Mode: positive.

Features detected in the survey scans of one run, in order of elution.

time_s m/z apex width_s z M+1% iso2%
904 604.580 2.7e1 3 - - -
904 552.543 2.5e1 5 - - -
904 634.634 2.4e1 9 - - -
904 581.584 2.1e1 7 - - -
904 537.522 1.8e1 4 - - -
904 542.200 1.7e1 4 - - -
904 533.480 1.3e1 9 - - -
904 124.972 1.3e1 9 - - -
905 338.341 2.7e1 3 - - -
905 540.552 2.1e1 8 - - -
905 616.598 1.5e1 3 - - -
905 765.468 1.1e1 4 - - -
905 142.991 3.8e1 6 - - -
905 100.961 2.5e1 17 - - -
905 632.628 2.1e1 8 - - -
905 156.996 1.7e1 6 - - -
905 509.491 1.4e1 6 - - -
905 424.375 1.2e1 11 - - -
905 102.509 1.1e1 5 - - -
906 662.662 2.5e1 4 - - -
906 554.582 2.3e1 3 - - -
906 286.909 2.2e1 16 - - -
906 621.613 1.9e1 15 - - -
906 579.571 1.7e1 8 - - -
906 518.476 1.6e1 3 - - -
906 675.655 1.4e1 3 - - -
906 136.027 1.4e1 4 - - -
906 125.975 1.3e1 4 - - -
906 492.464 1.3e1 4 - - -
906 497.498 1.2e1 4 - - -
906 566.561 3.1e1 5 - - -
906 146.985 3.1e1 4 - - -
906 113.969 1.8e1 14 - - -
906 586.533 1.8e1 7 - - -
907 510.506 3.2e1 4 - - -
907 564.553 2.8e1 11 - - -
907 568.574 2.6e1 5 - - -
907 553.555 1.6e1 4 - - -
907 562.541 2.9e1 4 1 58 -
907 256.918 2.8e1 6 - - -
907 241.892 2.4e1 10 - - -
907 447.247 1.6e1 5 - - -
908 604.592 3.2e1 8 - - -
908 543.214 2.3e1 8 - - -
908 158.968 2.0e1 7 - - -
908 630.599 1.8e1 3 - - -
908 609.604 1.5e1 5 - - -
908 619.603 1.4e1 6 - - -
908 478.445 1.4e1 6 - - -
908 687.138 1.1e1 3 - - -
908 247.885 1.0e1 9 - - -
908 555.579 9.6e0 8 - - -
908 245.888 5.0e1 4 - - -
908 101.509 4.6e1 38 - - -
908 595.603 1.6e1 12 - - -
908 603.582 1.1e1 7 - - -
909 550.532 3.3e1 8 - - -
909 658.610 2.1e1 7 - - -
909 635.634 1.8e1 11 - - -
909 313.907 1.5e1 5 - - -
909 102.127 1.4e1 3 - - -
909 592.592 3.1e1 5 - - -
909 620.611 2.9e1 5 - - -
909 540.542 2.3e1 4 - - -
909 616.593 2.2e1 4 - - -
909 560.531 2.1e1 8 - - -
909 514.519 1.3e1 5 - - -
910 284.915 4.5e1 21 - - -
910 660.639 1.9e1 4 - - -
910 482.456 1.9e1 6 - - -
910 338.346 1.9e1 3 - - -
910 605.586 1.6e1 5 - - -
910 102.506 1.5e1 4 - - -
910 113.521 1.5e1 11 - - -
910 570.594 1.4e1 8 - - -
910 528.555 1.4e1 7 - - -
910 544.484 1.4e1 3 - - -
910 247.878 9.0e0 4 - - -
910 580.577 3.4e1 14 1 39 -
910 590.559 3.0e1 10 - - -
910 634.618 2.4e1 3 - - -
910 532.496 2.1e1 4 - - -
910 103.959 1.9e1 7 - - -
910 549.529 1.9e1 3 - - -
910 626.646 1.2e1 5 - - -
910 215.892 1.1e1 4 - - -
910 541.532 1.1e1 4 - - -
911 314.282 3.2e1 10 - - -
911 286.911 2.2e1 4 - - -
911 518.464 1.7e1 3 - - -
911 677.670 1.4e1 4 - - -
911 111.280 1.3e1 10 - - -
911 704.702 1.3e1 3 - - -
911 519.474 1.3e1 5 - - -
911 142.996 3.8e1 9 - - -
911 117.964 2.9e1 25 - - -
911 593.588 2.1e1 2 - - -
911 542.218 2.1e1 8 - - -
911 567.565 2.0e1 4 - - -
911 561.514 1.5e1 5 - - -
911 468.285 1.3e1 8 - - -
911 629.586 1.2e1 4 - - -
912 636.642 3.4e1 8 1 47 -
912 574.545 2.7e1 4 - - -
912 110.019 2.7e1 33 - - -
912 602.561 2.2e1 7 - - -
912 588.564 2.0e1 4 - - -
912 112.088 1.1e1 6 - - -
912 136.023 1.0e1 5 - - -
912 142.994 3.9e1 19 - - -
912 578.560 3.5e1 6 - - -
912 624.644 2.4e1 10 - - -
912 664.665 2.3e1 10 - - -
912 369.308 1.5e1 4 - - -
912 137.971 1.3e1 7 - - -
912 443.332 1.1e1 10 - - -
912 470.479 1.1e1 4 - - -
913 165.994 4.7e1 36 - - -
913 245.883 4.7e1 11 - - -
913 564.543 3.0e1 5 - - -
913 117.962 3.0e1 5 - - -
913 146.987 2.3e1 3 - - -
913 610.627 2.1e1 2 - - -
913 633.617 1.9e1 7 - - -
913 454.440 1.3e1 4 - - -
913 647.625 9.1e0 4 - - -
913 566.564 3.2e1 5 - - -
913 534.510 3.1e1 7 - - -
913 580.583 3.1e1 6 - - -
913 553.551 1.8e1 5 - - -
913 619.609 1.5e1 6 - - -
913 679.690 1.3e1 4 - - -
913 436.381 1.1e1 7 - - -
913 582.232 9.1e0 3 - - -
914 568.576 3.1e1 6 - - -
914 114.017 3.0e1 35 - - -
914 621.621 2.1e1 6 - - -
914 510.512 2.9e1 4 - - -
914 244.891 2.7e1 5 - - -
914 302.987 1.5e1 7 - - -
914 513.533 1.4e1 6 - - -
914 113.964 1.2e1 3 - - -
915 541.211 4.8e1 24 - - -
915 520.492 3.0e1 4 - - -
915 539.189 1.6e1 4 - - -
915 185.990 1.5e1 7 - - -
915 716.691 9.4e0 4 - - -
915 681.700 9.1e0 4 - - -
915 284.913 4.6e1 10 - - -
915 591.572 2.3e1 7 - - -
915 565.563 2.3e1 5 - - -
915 555.572 1.4e1 4 - - -
915 684.618 1.3e1 5 - - -
915 700.685 1.3e1 6 - - -
915 183.967 1.1e1 6 - - -
915 490.446 1.0e1 5 - - -
916 138.982 3.5e1 20 - - -
916 548.525 3.4e1 15 - - -
916 596.602 3.3e1 6 - - -
916 610.634 2.8e1 10 - - -
916 314.278 2.8e1 8 - - -
916 485.294 2.0e1 7 - - -
916 687.137 1.6e1 4 - - -
916 131.533 1.0e1 5 - - -
916 578.569 4.3e1 4 - - -
916 538.535 4.1e1 20 - - -
916 524.526 3.8e1 8 - - -
916 594.604 3.3e1 8 - - -
916 634.634 3.1e1 9 - - -
916 662.654 2.7e1 7 - - -
916 508.277 2.6e1 13 - - -
916 549.520 2.1e1 5 - - -
916 686.668 1.7e1 5 - - -
916 172.989 1.1e1 7 - - -
917 648.644 2.5e1 4 - - -
917 650.647 2.4e1 5 - - -
917 647.639 2.3e1 5 - - -
917 156.996 2.3e1 13 - - -
917 665.672 1.9e1 6 - - -
917 541.557 1.4e1 6 - - -
917 704.704 1.2e1 4 - - -
917 464.419 8.6e0 6 - - -
917 632.602 3.0e1 8 - - -
917 494.815 2.2e1 4 - - -
917 484.494 2.0e1 7 - - -
917 652.670 1.9e1 4 - - -
917 656.616 1.5e1 6 - - -
917 710.653 1.2e1 4 - - -
917 542.567 1.0e1 3 - - -
918 145.959 4.9e1 15 - - -
918 101.011 3.7e1 38 - - -
918 138.986 2.8e1 6 - - -
918 520.481 2.7e1 4 - - -
918 622.634 3.0e1 3 - - -
918 602.566 2.8e1 3 - - -
918 167.990 1.7e1 9 - - -
919 506.480 2.2e1 5 - - -
919 620.611 3.8e1 8 - - -
919 256.923 2.4e1 10 - - -
919 482.468 2.4e1 10 - - -
919 563.547 2.1e1 5 - - -
919 621.601 1.7e1 4 - - -
919 645.605 1.6e1 7 - - -
919 542.200 1.4e1 5 - - -
920 606.598 4.3e1 7 - - -
920 223.993 4.3e1 29 - - -
920 534.501 3.4e1 3 - - -
920 551.527 2.5e1 4 - - -
920 481.323 2.1e1 5 - - -
920 682.163 8.4e0 4 - - -
920 551.540 2.8e1 9 - - -
920 617.582 2.5e1 12 - - -
920 514.537 1.7e1 12 - - -
920 523.253 1.5e1 6 - - -
920 484.386 1.2e1 6 - - -
920 137.967 1.2e1 5 - - -
920 527.543 1.2e1 5 - - -
920 445.320 1.1e1 4 - - -
921 522.506 4.2e1 9 - - -
921 604.593 3.3e1 4 - - -
921 546.496 3.1e1 7 1 57 -
921 338.349 3.0e1 12 - - -
921 441.332 2.9e1 4 - - -
921 644.609 2.4e1 16 - - -
921 102.507 1.6e1 8 - - -
921 554.567 4.1e1 6 - - -
921 620.621 4.0e1 7 - - -
921 638.653 3.5e1 7 - - -
921 618.595 3.3e1 17 - - -
921 567.576 2.6e1 6 - - -
921 581.586 2.0e1 4 - - -
921 103.960 1.8e1 5 - - -
921 635.629 1.5e1 4 - - -
921 188.979 1.3e1 8 - - -
921 493.461 1.1e1 3 - - -
922 608.608 4.1e1 8 - - -
922 582.595 3.3e1 4 - - -
922 512.519 3.1e1 3 - - -
922 560.527 2.6e1 4 - - -
922 158.970 1.9e1 5 - - -
922 302.983 1.1e1 3 - - -
922 451.784 1.0e1 6 - - -
922 542.223 1.0e1 3 - - -
922 528.441 8.1e0 3 - - -
922 496.480 3.6e1 6 - - -
922 541.205 2.9e1 4 - - -
922 794.579 2.5e1 10 - - -
922 314.287 2.4e1 9 - - -
922 484.475 2.3e1 9 - - -
922 927.264 1.9e1 5 - - -
922 112.088 1.4e1 4 - - -
922 170.098 1.0e1 6 - - -
923 634.625 3.6e1 2 - - -
923 630.594 2.6e1 6 - - -
923 674.657 2.3e1 4 - - -
923 146.981 2.0e1 4 - - -
923 553.556 1.9e1 7 - - -
923 728.686 1.2e1 5 - - -
923 507.475 1.2e1 6 - - -
923 145.960 4.9e1 13 - - -
923 245.885 4.3e1 5 - - -
923 508.488 3.4e1 16 - - -
923 510.499 3.3e1 3 - - -
923 534.509 3.0e1 8 - - -
923 523.504 2.7e1 5 - - -
923 676.678 2.4e1 5 - - -
923 647.621 2.3e1 5 - - -
923 558.497 2.1e1 6 - - -
923 646.642 2.0e1 4 - - -
923 715.205 2.0e1 8 - - -
923 541.557 1.8e1 8 - - -
923 485.290 1.6e1 6 - - -
923 765.483 1.5e1 3 - - -
924 633.613 2.1e1 10 - - -
924 571.481 2.1e1 12 - - -
924 672.631 1.6e1 4 - - -
924 336.316 1.6e1 5 - - -
924 648.644 4.2e1 16 - - -
924 508.267 1.5e1 4 - - -
925 580.579 4.8e1 8 - - -
925 623.633 2.3e1 13 - - -
925 521.483 1.6e1 6 - - -
925 583.617 1.4e1 4 - - -
925 685.644 1.3e1 8 - - -
925 456.463 1.0e1 5 - - -
925 564.547 5.1e1 4 - - -
925 498.510 2.9e1 14 - - -
925 244.891 2.4e1 9 - - -
925 619.592 2.1e1 7 - - -
925 537.517 2.0e1 5 - - -
925 760.520 1.1e1 4 - - -
926 576.554 4.5e1 8 - - -
926 574.545 3.3e1 5 - - -
926 520.491 2.8e1 5 - - -
926 506.479 2.7e1 4 - - -
926 619.605 2.0e1 5 - - -
926 676.660 2.0e1 2 - - -
926 545.500 1.3e1 4 - - -
926 689.658 1.2e1 4 - - -
926 592.579 5.0e1 18 - - -
926 548.526 4.2e1 7 - - -
926 799.535 3.5e1 5 - - -
926 617.571 2.3e1 8 - - -
926 533.489 1.8e1 6 - - -
926 102.135 1.3e1 5 - - -
926 928.277 1.1e1 5 - - -
927 286.911 2.3e1 13 - - -
927 525.519 2.1e1 5 - - -
927 528.552 1.8e1 5 - - -
927 103.957 1.7e1 6 - - -
927 694.704 1.6e1 3 - - -
927 562.534 4.9e1 17 - - -
927 548.517 4.1e1 9 - - -
927 577.544 2.9e1 11 - - -
927 662.661 2.6e1 7 - - -
927 547.503 1.7e1 5 - - -
927 587.524 1.5e1 7 - - -
927 102.129 1.4e1 8 - - -
927 187.988 9.1e0 5 - - -
928 496.479 3.2e1 4 - - -
928 399.314 1.4e1 7 - - -
928 765.480 1.3e1 5 - - -
928 714.697 1.2e1 3 - - -
929 538.535 5.3e1 12 - - -
929 566.564 5.2e1 6 - - -
929 616.579 3.2e1 4 - - -
929 146.985 3.0e1 9 - - -
929 605.585 2.8e1 7 - - -
929 607.604 2.4e1 10 - - -
929 663.649 2.0e1 6 - - -
929 559.496 1.4e1 4 - - -
929 610.518 1.0e1 3 - - -
929 596.615 3.2e1 19 - - -
929 674.663 3.0e1 9 - - -
929 647.622 2.6e1 4 - - -
929 453.785 2.5e1 9 - - -
929 549.514 2.2e1 7 - - -
929 626.562 2.1e1 2 - - -
929 927.239 2.0e1 9 - - -
929 579.563 2.0e1 10 - - -
929 724.678 1.5e1 3 - - -
930 520.480 2.4e1 2 - - -
930 700.666 1.7e1 3 - - -
930 167.992 1.5e1 7 - - -
930 504.454 1.4e1 4 - - -
930 341.269 1.3e1 6 - - -
930 530.460 1.3e1 3 - - -
930 443.339 1.0e1 4 - - -
930 245.884 4.2e1 6 - - -
930 554.563 4.2e1 5 - - -
930 765.464 1.6e1 5 - - -
930 625.652 1.6e1 5 - - -
930 136.025 1.5e1 11 - - -
931 604.575 4.5e1 6 - - -
931 591.569 3.1e1 12 - - -
931 644.623 3.0e1 3 - - -
931 494.470 2.5e1 5 - - -
931 649.646 2.1e1 4 - - -
931 313.912 1.6e1 10 - - -
931 664.671 3.4e1 11 - - -
931 689.680 1.3e1 3 - - -
931 485.284 1.3e1 3 - - -
931 149.032 1.3e1 3 - - -
931 701.693 1.1e1 4 - - -
931 371.275 1.1e1 4 - - -
932 624.632 2.9e1 4 - - -
932 241.890 1.3e1 6 - - -
932 507.267 4.5e1 5 - - -
932 618.598 3.9e1 5 - - -
932 565.553 3.6e1 13 - - -
932 619.602 2.7e1 3 - - -
932 659.612 2.5e1 4 - - -
932 661.628 2.1e1 4 - - -
932 541.547 1.9e1 8 - - -
932 691.672 1.9e1 7 - - -
932 742.724 1.4e1 4 - - -
933 620.617 5.0e1 4 - - -
933 562.540 3.9e1 3 - - -
933 676.668 2.5e1 5 - - -
933 684.627 2.4e1 5 - - -
933 627.551 1.7e1 6 - - -
933 715.208 1.4e1 4 - - -
933 137.966 1.0e1 9 - - -
933 534.503 3.8e1 13 - - -
933 384.354 1.6e1 3 - - -
933 542.558 1.6e1 5 - - -
934 636.638 4.8e1 15 - - -
934 165.999 3.5e1 5 - - -
934 581.580 3.1e1 9 - - -
934 494.478 2.2e1 5 - - -
934 611.624 2.2e1 5 - - -
934 527.550 2.0e1 4 - - -
934 519.465 1.8e1 4 - - -
934 602.563 4.3e1 4 1 55 -
934 507.275 3.7e1 9 - - -
934 643.584 1.7e1 3 - - -
934 714.691 1.7e1 6 - - -
934 528.549 1.5e1 3 - - -
934 657.606 1.4e1 3 - - -
935 540.548 4.4e1 11 - - -
